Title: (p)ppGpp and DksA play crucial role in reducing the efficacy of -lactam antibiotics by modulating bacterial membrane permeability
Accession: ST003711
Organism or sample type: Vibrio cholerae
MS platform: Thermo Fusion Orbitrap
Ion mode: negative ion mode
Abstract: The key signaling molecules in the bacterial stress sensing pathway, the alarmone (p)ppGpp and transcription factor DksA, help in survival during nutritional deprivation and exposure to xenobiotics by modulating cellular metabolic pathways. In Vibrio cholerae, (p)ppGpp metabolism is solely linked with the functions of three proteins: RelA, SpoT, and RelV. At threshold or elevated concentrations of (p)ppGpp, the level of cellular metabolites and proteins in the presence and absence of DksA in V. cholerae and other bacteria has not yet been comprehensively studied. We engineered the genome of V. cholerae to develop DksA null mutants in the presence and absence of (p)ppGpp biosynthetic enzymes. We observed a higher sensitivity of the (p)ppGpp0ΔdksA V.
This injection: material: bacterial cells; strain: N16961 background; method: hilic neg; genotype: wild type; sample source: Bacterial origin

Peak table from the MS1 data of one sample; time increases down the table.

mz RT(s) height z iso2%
482.928 453 9.9e3 - -
484.920 453 9.6e3 - -
630.903 453 8.9e3 - -
442.910 453 6.9e3 - -
338.942 453 6.2e3 - -
540.887 453 5.9e3 - -
120.949 453 5.9e3 - -
524.939 455 1.6e4 - -
320.914 455 1.4e4 - -
582.897 455 1.3e4 - -
418.948 455 1.2e4 - -
400.925 455 1.1e4 - -
259.023 455 1.0e4 - -
564.931 455 9.1e3 - -
662.909 455 8.2e3 - -
360.907 455 7.3e3 - -
404.914 455 6.5e3 - -
680.875 455 6.0e3 - -
548.900 455 5.8e3 - -
458.884 455 5.5e3 - -
384.894 455 5.4e3 - -
622.890 455 5.1e3 - -
159.992 455 5.1e3 - -
94.925 457 2.5e4 - -
442.936 457 1.8e4 - -
336.945 457 1.6e4 - -
119.947 457 1.5e4 - -
500.894 457 1.2e4 - -
434.922 457 1.1e4 - -
622.916 457 1.1e4 - -
146.966 457 7.8e3 - -
466.897 457 6.5e3 - -
207.046 457 5.9e3 - -
580.905 457 5.0e3 - -
132.946 458 5.3e4 - -
360.932 458 3.0e4 - -
418.891 458 1.3e4 - -
540.913 458 1.2e4 - -
254.942 458 1.1e4 - -
598.872 458 9.6e3 - -
132.868 458 9.3e3 - -
118.918 458 9.2e3 - -
498.902 458 7.8e3 - -
638.890 458 6.9e3 - -
240.908 458 6.7e3 - -
114.056 458 6.6e3 - -
220.887 458 6.5e3 - -
296.953 458 6.3e3 - -
396.909 458 6.2e3 - -
312.901 458 5.9e3 - -
362.948 458 5.9e3 - -
574.827 458 5.6e3 - -
322.911 458 5.2e3 - -
92.928 460 3.5e4 - -
238.911 460 1.9e4 - -
376.964 460 1.9e4 - -
516.868 460 1.2e4 - -
298.932 460 8.6e3 - -
338.885 460 8.3e3 - -
474.941 460 7.9e3 - -
302.890 460 6.5e3 - -
274.887 460 6.4e3 - -
482.871 460 6.2e3 - -
296.870 460 5.6e3 - -
336.888 462 1.8e4 - -
318.922 462 1.6e4 - -
232.976 462 9.7e3 - -
346.056 462 9.6e3 - -
143.915 462 8.8e3 - -
376.880 462 8.7e3 - -
180.840 462 8.4e3 - -
148.061 462 6.6e3 - -
494.821 462 5.9e3 - -
426.022 462 5.9e3 - -
556.860 462 5.4e3 - -
390.295 462 5.0e3 - -
134.047 464 4.7e4 - -
278.929 464 4.4e4 - -
130.087 464 2.4e4 - -
352.919 464 1.4e4 - -
294.877 464 1.1e4 - -
214.866 464 6.7e3 - -
141.038 464 6.6e3 - -
518.865 464 5.9e3 - -
362.930 464 5.9e3 - -
412.818 464 5.9e3 - -
420.889 464 5.6e3 - -
532.899 464 5.1e3 - -
111.020 466 5.3e4 - -
134.895 466 5.0e4 - -
236.919 466 2.0e4 - -
146.046 466 1.3e4 - -
154.928 466 7.0e3 - -
163.040 466 6.3e3 - -
556.803 466 6.1e3 - -
264.914 466 5.8e3 - -
616.843 466 5.5e3 - -
85.029 466 5.3e3 - -
96.922 466 5.3e3 - -
434.865 467 1.4e4 - -
450.896 467 9.3e3 - -
280.927 467 7.4e3 - -
400.867 467 6.2e3 - -
354.917 467 6.1e3 - -
498.845 467 5.6e3 - -
572.777 467 5.3e3 - -
199.170 469 1.9e4 - -
176.843 469 1.7e4 - -
458.909 469 1.3e4 - -
474.858 469 6.9e3 - -
590.801 469 6.5e3 - -
572.835 469 6.3e3 - -
510.795 469 6.2e3 - -
592.799 469 5.7e3 - -
294.961 471 1.7e4 - -
178.840 471 1.1e4 - -
614.845 471 9.7e3 - -
556.887 471 8.7e3 - -
171.006 471 8.2e3 - -
534.840 471 6.4e3 - -
387.275 471 6.0e3 - -
372.864 471 5.8e3 - -
154.062 473 1.5e4 - -
532.842 473 1.0e4 - -
314.906 473 9.9e3 - -
436.862 473 8.8e3 - -
328.875 473 8.3e3 - -
314.841 473 5.1e3 - -
134.047 474 4.3e4 - -
88.040 474 1.4e4 - -
392.854 474 7.5e3 - -
184.986 474 6.9e3 - -
452.894 474 5.1e3 - -
279.233 476 6.2e3 - -
78.959 478 1.4e4 - -
256.882 478 1.2e4 - -
606.776 478 5.4e3 - -
508.797 480 8.1e3 - -
166.051 480 7.8e3 - -
490.832 480 6.6e3 - -
191.020 481 1.4e4 - -
318.864 481 8.1e3 - -
312.843 481 7.9e3 - -
468.868 481 6.9e3 - -
410.820 481 6.9e3 - -
248.869 481 5.4e3 - -
108.902 483 4.0e4 - -
254.885 483 2.7e4 - -
352.862 483 2.5e4 - -
180.840 483 9.3e3 - -
338.989 483 8.5e3 - -
474.800 483 6.1e3 - -
339.200 483 5.8e3 - -
123.020 483 5.7e3 - -
330.872 483 5.3e3 - -
134.895 485 4.7e4 - -
412.883 485 7.2e3 - -
232.837 485 7.1e3 - -
127.076 485 6.3e3 - -
272.913 485 6.0e3 - -
116.072 487 1.8e4 - -
328.817 487 1.3e4 - -
420.251 487 9.5e3 - -
416.899 487 8.8e3 - -
426.852 489 7.2e3 - -
608.772 489 6.2e3 - -
134.047 490 4.2e4 - -
376.906 490 2.1e4 - -
220.793 490 6.3e3 - -
213.186 490 6.2e3 - -
416.841 490 6.1e3 - -
630.819 490 5.7e3 - -
212.874 492 8.8e3 - -
290.861 492 8.3e3 - -
490.774 492 5.2e3 - -
334.896 496 1.4e4 - -
282.252 496 7.4e3 - -
183.103 496 5.4e3 - -
129.019 496 5.3e3 - -
115.040 497 4.2e4 - -
194.947 497 1.6e4 - -
128.959 497 6.9e3 - -
134.865 497 5.3e3 - -
147.030 497 5.2e3 - -
171.103 499 3.3e4 - -
368.893 499 1.7e4 - -
375.248 499 8.8e3 - -
432.873 499 8.2e3 - -
230.840 501 9.9e3 - -
116.959 501 9.6e3 - -
312.849 501 7.3e3 - -
444.823 501 7.1e3 - -
378.886 501 6.5e3 - -
162.940 501 6.3e3 - -
588.751 501 5.8e3 - -
93.009 503 7.9e3 - -
139.051 503 5.7e3 - -
408.828 505 1.0e4 - -
115.004 505 8.7e3 - -
136.923 505 7.0e3 - -
